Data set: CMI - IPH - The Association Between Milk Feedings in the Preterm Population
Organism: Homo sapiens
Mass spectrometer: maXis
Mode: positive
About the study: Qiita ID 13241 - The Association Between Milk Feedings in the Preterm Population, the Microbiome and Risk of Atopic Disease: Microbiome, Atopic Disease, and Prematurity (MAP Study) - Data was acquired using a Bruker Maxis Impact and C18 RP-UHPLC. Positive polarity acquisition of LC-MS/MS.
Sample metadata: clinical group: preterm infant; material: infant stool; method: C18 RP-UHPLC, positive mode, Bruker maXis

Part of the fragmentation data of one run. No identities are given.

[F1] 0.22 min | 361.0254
strong (>30%): 105.033 163.075 85.029 145.050 97.029 263.062 183.051 245.050 127.038 203.053
medium (5-30%): 184.094 200.046 305.080 182.033 191.039 152.021 192.054 173.027 177.005 109.027 91.040 162.075

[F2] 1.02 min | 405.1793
strong (>30%): 217.074 245.069 199.064 263.079
medium (5-30%): 235.085 227.059 181.055 163.074 246.071 125.097 341.164 237.083 105.032 200.068 218.081 219.071 315.115 182.061 221.062
weak (<5%): 149.057 141.020 215.033

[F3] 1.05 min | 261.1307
strong (>30%): 261.131
medium (5-30%): 149.013 131.000 180.090 125.098 199.066

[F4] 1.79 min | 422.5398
strong (>30%): 139.039 123.045 165.054
medium (5-30%): 131.000 223.093 291.084 207.067 147.044 149.011 167.022 140.041 208.067 169.049 225.111

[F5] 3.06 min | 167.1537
strong (>30%): 110.084 167.154
medium (5-30%): 95.060 123.089 84.961 109.076 139.120 109.053 93.071 124.086 81.069 120.082 111.086

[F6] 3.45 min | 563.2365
strong (>30%): 319.106 301.094
medium (5-30%): 267.154 263.077 320.109 337.102 247.096 245.068 227.060 261.041 181.049 283.117 291.118 563.240 307.158 285.124
weak (<5%): 302.102 246.072 339.105 195.094 365.134 305.139

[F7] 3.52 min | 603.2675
strong (>30%): 415.163 263.080 245.069
medium (5-30%): 416.166 227.058 264.083 433.173
weak (<5%): 281.090 417.167 246.073 228.061 419.155 434.176 265.082 209.048 205.084

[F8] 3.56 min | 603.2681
strong (>30%): 415.163 263.080 245.069
medium (5-30%): 227.058 416.167 337.102 181.048 264.081 281.086 246.074 441.151
weak (<5%): 365.136 433.174 265.140 265.081 291.123 417.173 569.201 434.179 601.266 229.135 397.147

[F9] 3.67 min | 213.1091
strong (>30%): 105.033 149.059
medium (5-30%): 106.036 77.038 95.049 150.062
weak (<5%): 93.069 187.122

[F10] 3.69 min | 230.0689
strong (>30%): 105.033 197.011 215.021 179.001 149.059 160.990
medium (5-30%): 77.039 165.993 184.002 163.027 147.982 106.036
weak (<5%): 150.063 95.049 145.016 100.991 181.037 202.014 119.001 216.024 198.014 161.993

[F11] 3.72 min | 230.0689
strong (>30%): 105.033 215.022 197.011 179.001 160.990 149.059
medium (5-30%): 184.003 77.039 165.993 147.982 106.037 202.013 163.027
weak (<5%): 150.062 145.016 216.025 95.048 119.000 198.015 100.991 117.001 180.003

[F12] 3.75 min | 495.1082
strong (>30%): 285.064 267.053 215.022 197.011 303.030 181.049 179.000
medium (5-30%): 249.042 160.990 286.067 305.027 285.019 233.077 268.057 283.151 304.036 185.079
weak (<5%): 250.045 311.078 105.033 216.028 287.015

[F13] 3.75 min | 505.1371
strong (>30%): 181.049 267.053 295.047 285.062 215.023 197.011 313.059 179.001 233.077 249.043
medium (5-30%): 286.065 295.151 160.989 296.051 295.113 293.135 296.155 105.033 293.171 314.061 295.185 140.046

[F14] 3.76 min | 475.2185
strong (>30%): 229.096 184.074 233.077
medium (5-30%): 183.092 265.140 267.156 263.123 230.099 130.064 267.119 149.060 279.140 265.100 156.080 267.055 188.068 238.999 146.061 297.151
weak (<5%): 105.032 234.083 257.094

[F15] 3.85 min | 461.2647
strong (>30%): 233.077 249.145
medium (5-30%): 234.080 133.084 197.013
weak (<5%): 267.055 105.034 250.146 89.059 285.062 251.158 215.021 235.083 149.062 251.125 177.112 249.109 253.138 311.116 181.050

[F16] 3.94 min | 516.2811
strong (>30%): 516.279
medium (5-30%): 318.167 305.132 513.269 233.078 306.140 337.107 177.110 267.053 514.242 513.775 211.168
weak (<5%): 285.058 435.243 119.086 105.033 193.159 149.062 133.086 215.022 123.039 89.060

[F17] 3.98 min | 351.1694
strong (>30%): 229.132 121.064
medium (5-30%): 230.137 349.197 122.068 251.125 214.108 149.061 105.032
weak (<5%): 349.164 333.205 107.048 235.089 93.070 275.054 110.081 334.197 193.084 267.094 212.107 213.096

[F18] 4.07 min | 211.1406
strong (>30%): 105.033 149.059
medium (5-30%): 106.037 154.073 77.040 211.142 95.048
weak (<5%): 109.102 107.085 183.146 123.080 105.071 133.097 135.115 81.069 151.111 86.096 121.100

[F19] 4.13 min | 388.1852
strong (>30%): 184.074 229.096 183.090
medium (5-30%): 130.064 156.079 175.118 215.023 185.077 386.244 146.063 129.069 267.054 160.991 159.090 97.074 197.009 230.096 373.197
weak (<5%): 170.059 194.128 157.085 149.015

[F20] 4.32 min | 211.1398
strong (>30%): 105.033 149.058
medium (5-30%): 209.201 167.992 138.127 152.130 70.065 98.060 154.073 107.084 106.037 77.039
weak (<5%): 166.121 150.063 103.053 183.150 114.092 97.064

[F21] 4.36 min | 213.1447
strong (>30%): 105.034 149.060
medium (5-30%): 106.036 77.039 95.049 138.127 135.116 167.993 105.070 81.070 91.054 123.078 131.002 150.064 71.051 117.069 154.072 107.085 98.059
weak (<5%): 133.100 119.084 93.068

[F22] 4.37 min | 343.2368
strong (>30%): 343.236 105.033 163.074 105.069
medium (5-30%): 325.225 164.077 123.078 161.132 106.036
weak (<5%): 121.063 239.170 133.064 157.015 229.129 163.111 326.224 135.078 203.022 161.096 131.084

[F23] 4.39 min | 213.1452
strong (>30%): 105.034 149.059
medium (5-30%): 107.086 77.039 81.069 119.086 105.068 155.078 133.104 93.070 135.116 187.124 91.052 98.059 213.146 97.064 106.034 167.995 175.031 92.061 138.126

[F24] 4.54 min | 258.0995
strong (>30%): 105.033 215.021 197.010
medium (5-30%): 179.000 163.074 160.989 106.036
weak (<5%): 112.990 165.993 184.003 164.078 216.024 77.039 211.027 180.003 233.033 193.016 202.015 147.981 115.005 95.048 175.005

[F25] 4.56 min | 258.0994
strong (>30%): 105.033
medium (5-30%): 197.011 163.074 215.022 179.000 160.990 106.035
weak (<5%): 164.078 77.038 115.005 184.002 107.084 95.048 112.990 130.999 202.013 211.023 216.027 105.069 147.981 191.056 151.026

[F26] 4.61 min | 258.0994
strong (>30%): 105.033 215.021 197.011 179.000 160.990
medium (5-30%): 163.074 106.036 216.025 112.990 184.002
weak (<5%): 147.981 165.992 233.032 173.048 202.012 198.014 164.077 161.994 189.042 115.007 191.056 171.031

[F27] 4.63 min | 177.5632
strong (>30%): 105.033 131.000
medium (5-30%): 112.991 77.039 149.010 133.017 95.049 115.007 106.036 110.975 98.972 161.985

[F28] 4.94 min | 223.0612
strong (>30%): 209.010 207.031 191.000
medium (5-30%): 215.021 210.009 192.998 169.032 208.030 151.026 160.992 179.001 192.001 107.083 198.989 149.020

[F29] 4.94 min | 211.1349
strong (>30%): 105.033 149.058
medium (5-30%): 70.065 105.069 154.071 77.038 95.048 81.071 138.128 98.060 93.071 84.959 115.007
weak (<5%): 150.062 183.144

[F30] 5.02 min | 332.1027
strong (>30%): 149.058 105.033
medium (5-30%): 177.027 140.014 150.062 215.021 167.024 332.101 106.037
weak (<5%): 131.003 139.111 157.013

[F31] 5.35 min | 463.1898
strong (>30%): 463.192
medium (5-30%): 347.110 233.074 243.082 175.024 461.294 105.034 181.082 261.107 251.131
weak (<5%): 149.061 165.052 269.132 239.137 157.019 250.111

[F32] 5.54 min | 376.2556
strong (>30%): 376.255
medium (5-30%): 302.184 292.198 209.125 275.172 293.186 218.126 149.057 303.187 208.143
weak (<5%): 294.183 210.134 219.107 358.251 126.053 149.013 97.064 215.019 261.103 171.032 210.103 276.173

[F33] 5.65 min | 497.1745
strong (>30%): 497.173 233.076 381.091
medium (5-30%): 382.097
weak (<5%): 234.080 157.016 261.107 123.041 139.004 123.080 181.080 175.024 375.136 277.066 157.082 383.095 163.070 223.089 255.116 105.034 169.081 305.100

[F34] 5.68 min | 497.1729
strong (>30%): 497.173 233.076
medium (5-30%): 381.090 277.067 382.093 129.051
weak (<5%): 261.107 234.078 278.071 375.140 123.078 163.072 181.083 123.041 305.091 251.123 495.262 121.062 151.108 281.137 269.133 105.033

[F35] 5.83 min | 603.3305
strong (>30%): 227.125 415.229 171.102 397.217 125.095 365.133 189.109
medium (5-30%): 261.106 123.040 153.089 97.099 398.221 416.235 567.301 585.320 228.128 107.084 379.209 366.137 369.188 337.105 97.064

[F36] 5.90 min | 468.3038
strong (>30%): 184.071
medium (5-30%): 104.106 468.302 157.013 185.073 124.998
weak (<5%): 163.072 237.106 261.103 123.041 137.056 267.117 245.066 130.999 149.058 215.055 86.097 251.120 253.109 121.060 450.251 155.079

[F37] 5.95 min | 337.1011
strong (>30%): 337.101 105.032
medium (5-30%): 149.058 215.020 197.009 160.990 179.000 106.036
weak (<5%): 150.061 216.022 198.011 161.992 180.004 77.038 233.031 267.051 286.059 249.040 285.063 201.002 151.062 95.047

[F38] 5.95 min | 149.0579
strong (>30%): 105.032
medium (5-30%): 77.038 149.058 95.048 106.036
weak (<5%): 81.034

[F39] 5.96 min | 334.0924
strong (>30%): 149.058 105.033
medium (5-30%): 215.020 197.010 178.999 160.989 150.061
weak (<5%): 106.036 285.061 267.050 249.040 77.038 151.063 198.014 216.024

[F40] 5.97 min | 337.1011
strong (>30%): 337.101 105.033 149.058
medium (5-30%): 215.020 197.010 178.999 150.061 160.989 106.036 198.014 216.023
weak (<5%): 161.992 180.003 267.050 229.041 285.060 151.063 95.048 219.013 77.038 233.030 165.992

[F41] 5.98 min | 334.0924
strong (>30%): 149.058 105.032
medium (5-30%): 215.020 197.010 178.999 150.061 160.989
weak (<5%): 106.036 267.051 285.061 77.038 249.040

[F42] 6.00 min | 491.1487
strong (>30%): 334.092 149.058 105.032 475.101
medium (5-30%): 371.076 476.105 215.020 197.010 389.086 179.000 267.051 150.061 285.061 335.094 160.989 106.036 345.061 249.041
weak (<5%): 372.080 273.073 477.107 390.090

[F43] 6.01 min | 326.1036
strong (>30%): 105.032 149.058
medium (5-30%): 199.042 106.036 181.034 150.061
weak (<5%): 225.059 163.073 101.096 174.961 200.047 163.021 303.065 207.050 169.084 215.023

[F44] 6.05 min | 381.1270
strong (>30%): 381.126
medium (5-30%): 149.058 105.034 215.022
weak (<5%): 165.092 123.039 267.050 197.009 285.064 249.043 291.195 160.991

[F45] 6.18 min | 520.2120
strong (>30%): 149.057 184.072
medium (5-30%): 105.032 337.098 150.062 333.092 373.220 193.080 517.305 157.015 185.073 99.043 403.131 123.080 139.005
weak (<5%): 517.381 261.108 518.275 233.074 106.035 203.101 517.343

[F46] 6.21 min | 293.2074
strong (>30%): 293.207
medium (5-30%): 151.111 95.047 131.085 215.020 105.068 119.083 121.063 177.124 81.069
weak (<5%): 165.124 117.070 123.077 95.084 107.047 197.012 163.107 275.197 137.095 107.085 149.091 83.086

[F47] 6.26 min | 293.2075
strong (>30%): 293.207
medium (5-30%): 151.108 249.184 107.048 95.049 95.086 109.065 179.000 197.011 121.101 165.127
weak (<5%): 215.022 149.093 93.068

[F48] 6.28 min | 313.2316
strong (>30%): 149.058 105.033
medium (5-30%): 313.231 293.208
weak (<5%): 150.061 187.109 294.210 109.101 106.035 139.073 311.188 123.080 133.101 178.998 311.137 121.063 117.068 131.087 175.113 135.078 93.072

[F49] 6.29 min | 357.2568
strong (>30%): 357.257
medium (5-30%): 105.034 95.085 163.074 257.140 275.149 263.235 145.100 81.068
weak (<5%): 121.063 147.113 189.159 133.100 79.054 109.104 135.077 121.101 135.115 137.094 175.026 189.042 139.006

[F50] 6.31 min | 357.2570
strong (>30%): 357.257
medium (5-30%): 275.148 105.032 163.075 257.142 157.012 293.159
weak (<5%): 149.055 164.076 81.071 133.099 189.039 267.050 197.008 95.084 269.126

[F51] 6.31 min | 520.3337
strong (>30%): 184.071
medium (5-30%): 520.334 104.105 261.108 149.059 185.076 502.319 189.043 123.040 137.058 139.074 337.101 97.064 163.071 311.184 130.999 258.104
weak (<5%): 215.060 179.067 409.120 157.012 267.083

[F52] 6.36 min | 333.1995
strong (>30%): 149.058 105.032
medium (5-30%): 331.184 150.060 333.201 157.016 130.999 106.036 95.084 277.138 163.114
weak (<5%): 193.037 331.335

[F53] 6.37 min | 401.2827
strong (>30%): 401.282
medium (5-30%): 149.058 163.073 197.007 209.072
weak (<5%): 123.079 157.016 137.094 399.302 189.039

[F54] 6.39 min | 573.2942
strong (>30%): 313.270
medium (5-30%): 314.272 155.008 337.102
weak (<5%): 261.103 239.234 98.984 173.019 297.197 123.040 261.034 338.103 335.073 149.056 137.056 181.081 393.229 95.084 315.273 109.100 189.042 365.130

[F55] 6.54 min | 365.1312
strong (>30%): 365.131
medium (5-30%): 105.032
weak (<5%): 106.035 163.072 215.020 197.009 178.999 160.986 164.075 77.038 157.018 180.003 216.028 149.055 161.994

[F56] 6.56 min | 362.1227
strong (>30%): 105.032 163.073
medium (5-30%): 197.010 106.035
weak (<5%): 164.077 215.019 160.988 178.999 77.038 95.048 135.042

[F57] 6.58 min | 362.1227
strong (>30%): 105.032 163.072
medium (5-30%): 164.075 106.036
weak (<5%): 97.063 133.100 139.003

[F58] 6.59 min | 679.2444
strong (>30%): 337.099 365.131
medium (5-30%): 338.103 366.134 676.391
weak (<5%): 676.892 335.218 367.138 677.393 339.109 341.152 339.138 337.160 137.054 339.174 211.094 123.042 193.085 209.076

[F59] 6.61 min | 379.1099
strong (>30%): 163.073 105.032
medium (5-30%): 164.076 123.079 106.038
weak (<5%): 149.011 157.015 175.026 131.001 377.258 165.079 245.065

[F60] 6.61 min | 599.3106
strong (>30%): 339.285 340.288
medium (5-30%): 365.133 337.099 155.009 261.107 366.131 237.106 265.250 163.071 123.039
weak (<5%): 181.084 137.055 227.124 209.074 223.088 97.062 179.100 98.982 121.062 149.057 151.069

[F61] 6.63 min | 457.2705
strong (>30%): 457.270
medium (5-30%): 123.040 454.184 455.187 255.116
weak (<5%): 149.059 175.026 313.155 105.033 179.064 339.216 137.053 183.059 193.081 83.084 157.018 139.004 171.029

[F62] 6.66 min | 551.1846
strong (>30%): 149.057
medium (5-30%): 150.061 105.032 163.072 193.082 365.131 333.087
weak (<5%): 366.136 548.369 503.125 399.103 137.054 215.016 157.014 164.076 209.070 195.097 362.121 233.072

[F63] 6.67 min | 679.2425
strong (>30%): 365.131 337.099 355.210
medium (5-30%): 366.133 337.200 338.102 356.215
weak (<5%): 338.203 335.213 319.189 373.222 367.138 369.190 337.154 163.072 341.154 352.184 676.312 339.105 351.181 676.399 370.193
